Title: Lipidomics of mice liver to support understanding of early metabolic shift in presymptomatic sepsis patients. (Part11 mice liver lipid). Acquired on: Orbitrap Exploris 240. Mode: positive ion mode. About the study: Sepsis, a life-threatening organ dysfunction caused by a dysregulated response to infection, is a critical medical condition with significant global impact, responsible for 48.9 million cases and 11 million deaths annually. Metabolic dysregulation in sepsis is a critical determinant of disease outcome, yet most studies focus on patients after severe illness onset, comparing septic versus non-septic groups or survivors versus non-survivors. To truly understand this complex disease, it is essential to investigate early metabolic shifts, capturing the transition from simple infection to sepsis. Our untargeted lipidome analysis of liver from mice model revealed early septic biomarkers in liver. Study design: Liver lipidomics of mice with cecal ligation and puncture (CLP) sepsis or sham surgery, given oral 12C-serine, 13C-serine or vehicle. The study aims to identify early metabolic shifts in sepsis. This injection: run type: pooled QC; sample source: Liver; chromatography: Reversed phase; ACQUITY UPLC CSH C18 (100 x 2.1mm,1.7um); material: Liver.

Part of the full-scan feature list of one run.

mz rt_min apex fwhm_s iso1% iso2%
797.703 3.17 3.3e5 5 - -
480.405 3.18 4.4e5 3 - -
718.171 3.18 3.2e5 3 - -
424.342 3.18 3.2e5 3 - -
597.116 3.19 1.4e6 4 59 45
656.191 3.19 5.5e5 6 60 -
580.106 3.19 4.5e5 8 - -
635.073 3.19 3.4e5 3 - -
642.175 3.20 2.6e6 3 56 44
594.158 3.20 2.6e6 5 - -
596.157 3.20 7.7e5 6 - -
526.431 3.20 3.6e5 7 - -
634.151 3.20 3.5e5 4 - -
482.405 3.20 3.5e5 40 - -
581.105 3.21 3.8e5 7 - -
505.178 3.22 4.8e6 3 53 26
449.115 3.22 4.0e6 3 23 -
430.089 3.22 3.7e6 3 - -
564.251 3.22 1.9e6 4 58 39
431.086 3.22 1.9e6 4 25 -
543.133 3.22 7.3e5 3 - -
536.219 3.22 5.2e5 3 - -
527.159 3.22 4.5e5 3 - -
549.217 3.22 3.1e5 3 - -
202.078 3.23 4.8e6 6 10 -
359.029 3.23 1.1e6 4 35 18
659.204 3.23 1.1e6 3 - -
462.147 3.23 6.5e5 3 - -
281.053 3.23 3.6e5 6 - -
632.172 3.24 1.8e6 3 - -
658.203 3.24 1.6e6 3 - -
391.284 3.24 1.5e6 3 23 -
635.127 3.24 1.4e6 4 66 34
203.086 3.24 1.1e6 5 - -
464.374 3.24 1.0e6 4 - -
686.235 3.24 1.0e6 3 56 48
660.203 3.24 7.9e5 4 - -
672.220 3.24 6.8e5 3 60 -
413.267 3.24 6.6e5 4 - -
523.096 3.24 6.3e5 3 - -
976.534 3.24 4.6e5 2 - -
575.105 3.25 4.8e6 3 45 45
596.223 3.25 2.9e6 3 52 38
415.037 3.25 2.7e6 3 33 28
537.148 3.25 2.4e6 4 50 44
436.342 3.25 5.9e5 3 - -
536.165 3.25 5.6e5 3 - -
643.084 3.25 3.3e5 3 - -
431.068 3.26 1.3e6 5 38 -
621.102 3.26 7.5e5 3 - -
568.192 3.27 4.5e6 3 52 36
507.103 3.27 4.4e6 4 41 30
778.211 3.27 3.4e6 4 70 64
505.086 3.27 1.1e6 4 39 -
552.161 3.27 6.3e5 3 - -
642.210 3.27 5.1e5 4 - -
553.162 3.27 4.1e5 3 - -
806.243 3.27 3.8e5 2 66 -
241.074 3.27 3.6e5 3 - -
521.118 3.29 4.6e6 4 51 35
613.167 3.29 2.3e6 3 36 -
633.150 3.29 1.8e6 4 54 35
649.124 3.29 1.4e6 6 53 40
684.257 3.29 1.1e6 4 54 -
764.159 3.29 8.0e5 3 75 63
673.242 3.29 3.9e5 2 - -
643.211 3.29 3.7e5 3 66 -
688.161 3.30 1.7e6 7 66 50
393.298 3.32 3.0e6 4 26 3
416.374 3.32 2.1e6 3 25 -
444.405 3.32 1.7e6 4 30 -
259.190 3.32 1.3e6 4 13 -
409.272 3.32 7.5e5 4 23 -
430.389 3.32 7.1e5 4 26 -
595.156 3.33 1.2e6 5 39 -
778.211 3.38 2.0e6 5 74 61
524.130 3.38 1.0e6 4 50 33
806.244 3.38 3.1e5 5 78 50
355.070 3.42 4.4e6 4 30 16
499.107 3.42 1.1e6 3 50 41
482.173 3.42 1.0e6 3 31 -
221.084 3.42 8.7e5 3 - -
239.095 3.42 7.5e5 3 28 -
483.133 3.42 6.2e5 3 46 -
299.062 3.43 3.4e6 4 - -
633.149 3.43 3.3e6 3 53 32
649.124 3.43 2.5e6 4 - -
506.209 3.43 2.3e6 4 42 23
461.151 3.43 2.2e6 3 37 23
650.125 3.43 1.7e6 3 53 -
684.257 3.43 1.6e6 3 67 49
298.082 3.43 1.6e6 4 - -
281.051 3.43 1.1e6 4 23 17
299.078 3.43 1.1e6 4 13 -
447.099 3.43 7.5e5 5 - -
300.061 3.43 6.6e5 4 - -
415.036 3.43 6.0e5 4 - -
375.095 3.43 5.2e5 3 - -
301.058 3.43 5.0e5 4 - -
203.086 3.43 3.6e5 5 - -
670.242 3.44 2.7e6 4 64 24
723.588 3.44 2.6e6 4 48 10
362.298 3.44 2.3e6 4 52 -
611.168 3.44 2.1e6 4 62 42
202.078 3.44 1.8e6 5 11 -
429.089 3.44 1.7e6 4 40 30
503.107 3.44 9.8e5 4 50 37
566.176 3.44 5.8e5 4 56 38
448.100 3.44 4.4e5 3 - -
635.127 3.45 2.4e6 3 53 39
595.136 3.45 1.4e6 3 - -
652.102 3.45 9.9e5 3 - -
596.136 3.45 9.4e5 3 - -
640.231 3.45 8.1e5 3 54 32
653.098 3.45 7.0e5 3 41 -
597.133 3.45 6.4e5 3 40 -
658.203 3.46 4.1e6 3 59 46
672.219 3.46 1.5e6 3 61 43
651.101 3.46 1.4e6 3 - -
686.236 3.46 5.2e5 3 68 61
716.193 3.49 5.3e5 4 64 51
671.135 3.49 4.4e5 4 62 50
653.127 3.49 4.2e5 7 57 49
690.139 3.52 6.2e5 3 63 56
368.425 3.54 1.5e6 4 20 -
473.318 3.54 5.9e5 3 36 -
546.407 3.55 7.3e5 3 48 -
360.362 3.55 5.1e5 40 - -
559.074 3.56 1.9e6 3 57 40
503.107 3.56 1.7e6 4 - -
564.161 3.56 1.1e6 3 43 -
388.394 3.56 1.0e6 43 - -
225.043 3.56 9.7e5 4 - -
301.058 3.56 7.2e5 5 21 -
298.082 3.56 6.0e5 5 - -
544.101 3.56 4.3e5 3 - -
227.022 3.56 3.5e5 3 - -
545.099 3.56 3.3e5 3 - -
248.059 3.56 3.3e5 3 - -
580.192 3.57 3.4e6 3 58 31
223.064 3.57 2.9e6 5 - -
202.078 3.57 2.7e6 5 14 -
297.082 3.57 2.2e6 5 - -
300.061 3.57 1.1e6 5 - -
281.052 3.57 1.1e6 6 23 20
504.108 3.57 1.0e6 4 - -
543.101 3.57 6.8e5 4 - -
505.106 3.57 5.5e5 4 - -
203.086 3.57 4.8e5 5 - -
539.103 3.57 3.4e5 3 - -
224.063 3.57 3.2e5 5 - -
838.178 3.58 8.8e5 3 68 43
803.141 3.58 3.8e5 4 68 -
632.193 3.58 3.7e5 11 - -
552.160 3.59 6.8e5 5 36 -
852.231 3.59 4.8e5 5 74 81
288.922 3.59 4.0e5 28 - -
688.198 3.59 3.7e5 3 - -
355.070 3.61 4.6e6 3 29 19
499.107 3.61 1.3e6 3 41 32
483.134 3.61 9.2e5 3 37 28
506.209 3.61 3.8e5 3 50 -
389.397 3.61 3.7e5 42 - -
723.588 3.62 2.2e6 4 46 12
688.161 3.63 1.7e6 6 62 45
362.298 3.63 1.3e6 4 43 -
716.193 3.64 4.4e5 5 61 51
312.326 3.64 3.3e5 4 20 -
838.559 3.66 4.1e5 3 - -
459.302 3.67 1.9e6 3 33 -
504.360 3.67 1.8e6 3 35 -
518.376 3.67 6.8e5 3 41 -
476.329 3.68 1.9e6 3 - -
540.426 3.69 4.6e6 5 - -
762.180 3.69 1.2e6 5 - -
716.228 3.72 4.3e6 6 56 -
225.060 3.73 2.7e6 6 - -
743.240 3.73 2.6e6 6 - -
248.059 3.73 2.0e6 5 - -
227.022 3.74 4.5e6 5 - -
227.449 3.74 3.7e6 6 - -
281.051 3.74 3.7e6 6 - -
224.063 3.74 3.5e6 5 - -
520.139 3.75 3.6e6 6 - -
651.146 3.75 3.6e6 5 - -
317.090 3.76 3.5e6 4 - -
597.154 3.77 2.1e6 3 - -
521.118 3.78 4.6e6 5 53 -
649.123 3.79 4.1e6 3 49 30
670.241 3.79 1.9e6 4 - -
791.562 3.81 4.1e5 4 - -
354.409 3.82 6.6e5 3 - -
854.228 3.82 5.9e5 3 - -
852.230 3.83 6.5e5 4 - -
719.228 3.83 4.4e5 4 - -
759.234 3.83 4.3e5 4 - -
640.479 3.83 3.3e5 2 - -
814.559 3.84 4.5e5 3 - -
612.164 3.86 1.1e6 5 60 39
709.144 3.87 1.2e6 3 59 50
492.193 3.87 3.5e5 4 39 -
669.156 3.88 9.1e5 3 63 67
774.565 3.89 3.8e5 5 37 -
340.394 3.90 1.1e6 4 34 -
338.342 3.91 2.0e6 5 23 -
555.176 3.91 3.9e5 26 - -
860.544 3.93 4.0e5 4 55 -
744.224 3.94 1.5e6 4 66 61
716.193 3.94 1.1e6 6 72 51
822.147 4.02 4.9e6 5 74 64
669.155 4.02 3.5e6 3 62 48
760.254 4.02 2.8e6 3 66 55
850.178 4.02 1.1e6 5 78 60
586.438 4.02 5.4e5 5 - -
595.160 4.02 5.3e5 5 45 -
513.349 4.02 4.2e5 4 37 -
878.210 4.02 4.0e5 5 77 79
709.148 4.03 2.6e6 5 66 51
746.238 4.03 2.1e6 4 75 55
725.120 4.03 1.3e6 4 61 52
805.120 4.03 5.1e5 4 77 64
864.194 4.03 4.5e5 5 84 66
836.543 4.05 1.5e6 5 56 24
566.212 4.05 3.7e5 3 - -
659.225 4.05 3.4e5 4 - -
538.181 4.06 4.0e6 5 53 34
429.089 4.06 7.2e5 8 40 22
852.230 4.07 3.1e6 5 81 70
664.286 4.07 8.8e5 4 51 41
419.316 4.09 5.6e5 15 - -
744.261 4.10 2.0e6 5 71 47
606.476 4.10 4.2e5 4 - -
492.405 4.10 3.4e5 17 - -
505.087 4.11 3.4e6 4 46 30
707.169 4.11 3.1e6 5 65 44
723.143 4.11 2.6e6 5 69 52
685.185 4.11 2.2e6 4 70 52
577.127 4.11 2.0e6 4 - -
489.055 4.11 1.3e6 5 43 30
578.127 4.11 1.2e6 4 57 -
612.164 4.11 1.0e6 6 - -
637.184 4.11 7.1e5 4 57 -
613.165 4.11 6.9e5 6 51 -
684.201 4.11 6.5e5 6 - -
651.146 4.11 3.1e5 3 - -
716.228 4.12 8.1e5 5 - -
446.121 4.12 7.7e5 5 - -
717.230 4.12 6.9e5 3 53 -
312.326 4.12 4.8e5 5 - -
482.406 4.13 3.4e5 20 - -
503.107 4.14 3.6e6 5 43 26
638.271 4.14 3.0e6 5 56 43
617.153 4.14 1.7e6 5 54 50
203.086 4.14 1.2e6 5 - -
652.285 4.14 9.4e5 4 55 -
623.235 4.14 8.2e5 5 - -
536.166 4.14 7.6e5 5 - -
579.197 4.14 6.7e5 3 59 78
622.238 4.14 5.2e5 4 - -
601.180 4.14 4.8e5 5 - -
602.180 4.14 4.1e5 5 - -
357.068 4.14 3.9e5 3 - -
356.070 4.14 3.3e5 8 - -
371.101 4.15 4.4e6 5 28 19
299.062 4.15 2.5e6 5 23 14
597.173 4.15 1.8e6 3 - -
209.102 4.15 8.8e5 5 - -
600.146 4.15 7.5e5 5 51 -
610.239 4.15 6.9e5 4 61 57
281.053 4.15 6.4e5 4 - -
223.060 4.15 5.1e5 3 - -
650.125 4.15 4.6e5 11 - -
651.122 4.15 3.5e5 5 - -
225.043 4.15 3.4e5 5 - -
359.028 4.15 3.3e5 6 - -
503.887 4.16 1.9e6 5 43 -
633.150 4.16 9.2e5 10 59 41
415.037 4.16 3.7e5 5 - -
778.915 4.16 3.2e5 7 110 -
851.179 4.17 9.3e5 3 74 39
672.240 4.17 6.4e5 9 42 -
878.208 4.17 6.3e5 4 82 68
1006.767 4.17 6.1e5 3 41 -
822.147 4.18 4.3e6 5 76 63
656.226 4.18 1.8e6 7 63 38
850.178 4.18 1.0e6 4 - -
649.124 4.18 6.0e5 12 - -
431.068 4.23 3.8e5 14 33 26
852.230 4.24 2.0e6 5 81 68
856.227 4.24 3.7e5 6 38 -
730.245 4.25 3.9e6 5 67 -
685.187 4.25 2.5e6 4 68 52
758.276 4.25 1.6e6 5 74 52
707.169 4.25 1.4e6 4 69 52
723.143 4.25 1.3e6 5 68 59
505.087 4.25 1.2e6 4 46 31
733.244 4.25 9.2e5 5 - -
745.262 4.25 8.3e5 5 - -
521.117 4.25 4.8e5 5 39 37
431.104 4.28 5.2e5 5 36 31
566.212 4.28 4.1e5 5 56 46
538.181 4.29 3.4e6 5 45 32
598.149 4.31 1.2e6 5 60 41
926.249 4.31 4.4e5 5 89 86
764.106 4.34 3.5e5 5 - -
726.530 4.35 7.7e5 5 54 21
670.467 4.35 7.5e5 5 51 -
731.139 4.35 4.9e5 8 - -
843.077 4.35 3.4e5 5 68 86
823.147 4.36 4.3e6 6 79 43
714.250 4.36 1.9e6 5 67 49
850.178 4.36 1.4e6 5 64 58
864.195 4.36 5.4e5 5 70 58
878.209 4.36 5.3e5 5 84 69
764.270 4.36 3.4e5 7 - -
313.114 4.36 3.3e5 5 - -
429.089 4.37 9.8e5 12 39 28
804.227 4.38 4.0e6 7 68 51
727.143 4.38 3.0e6 8 74 56
818.242 4.39 2.6e6 7 76 58
767.135 4.39 1.7e6 5 - -
852.230 4.39 1.6e6 5 78 -
788.196 4.39 1.4e6 7 73 -
768.135 4.39 1.3e6 4 - -
769.134 4.39 1.2e6 4 41 17
503.887 4.39 7.6e5 5 52 -
776.195 4.39 6.9e5 7 75 62
855.229 4.39 6.0e5 5 - -
762.253 4.39 4.5e5 7 - -
667.176 4.40 4.9e6 7 66 55
745.154 4.40 7.0e5 6 - -
746.155 4.40 6.0e5 5 - -
747.153 4.40 4.9e5 5 51 45
709.168 4.40 4.5e5 10 54 -
836.253 4.40 3.8e5 6 68 79
758.276 4.41 1.7e6 5 64 47
780.190 4.41 1.5e6 5 64 58
632.224 4.41 3.5e5 5 - -
577.126 4.41 3.2e5 7 58 -
788.544 4.42 6.4e5 5 42 -
355.070 4.44 1.9e6 5 27 15
223.067 4.44 5.5e5 5 - -
223.059 4.44 3.9e5 4 - -
580.228 4.45 3.1e6 5 55 28
972.164 4.45 2.3e6 10 98 87
239.095 4.45 1.4e6 5 - -
221.084 4.45 1.2e6 5 - -
535.170 4.45 1.2e6 9 - -
536.170 4.45 7.0e5 9 - -
1028.226 4.45 5.5e5 10 - -
537.169 4.45 4.4e5 9 - -
553.253 4.45 3.7e5 3 - -
553.141 4.45 3.4e5 3 55 -
1029.227 4.47 5.9e5 9 89 51
926.249 4.47 5.3e5 5 - -
573.125 4.47 3.8e5 6 - -
928.247 4.47 3.7e5 5 52 -
422.399 4.48 6.3e5 5 28 -
431.068 4.48 5.9e5 5 46 21
620.491 4.49 4.5e5 4 30 -
801.552 4.50 4.1e6 5 57 13
822.481 4.50 3.8e6 5 57 22
829.584 4.50 1.8e6 4 58 17
843.600 4.50 5.9e5 4 46 -
857.615 4.50 4.3e5 3 - -
714.250 4.52 1.0e6 5 65 51
1001.195 4.52 5.0e5 10 74 -
751.619 4.53 1.5e6 5 41 -
376.313 4.53 1.4e6 5 35 -
836.200 4.53 1.0e6 5 66 51
1000.194 4.53 4.9e5 9 - -
977.162 4.53 3.3e5 8 - -
852.554 4.53 3.3e5 7 - -
202.078 4.54 3.7e6 5 11 -
654.210 4.54 1.1e6 5 - -
655.211 4.54 8.4e5 5 - -
633.092 4.54 7.0e5 5 37 32
638.178 4.54 5.8e5 5 51 -
281.051 4.54 5.7e5 3 - -
225.043 4.54 3.6e5 5 - -
299.062 4.55 2.3e6 5 20 13
297.082 4.55 1.7e6 5 20 15
613.111 4.55 1.1e6 3 - -
203.086 4.55 7.7e5 5 - -
823.605 4.55 4.7e5 5 - -
626.180 4.56 5.6e5 5 55 -
373.081 4.56 4.8e5 5 - -
896.165 4.56 3.6e5 9 62 -
778.539 4.57 4.8e5 5 38 -
644.192 4.57 4.0e5 5 - -
554.442 4.59 1.9e6 5 30 13
778.210 4.59 8.3e5 7 75 59
834.274 4.60 4.7e5 5 68 53
799.140 4.61 5.2e5 7 66 73
806.243 4.62 1.9e6 5 72 57
743.174 4.62 1.4e6 6 71 56
783.166 4.62 9.3e5 6 77 57
490.233 4.62 8.5e5 4 38 23
653.124 4.62 6.8e5 6 64 48
820.259 4.62 4.7e5 7 67 59
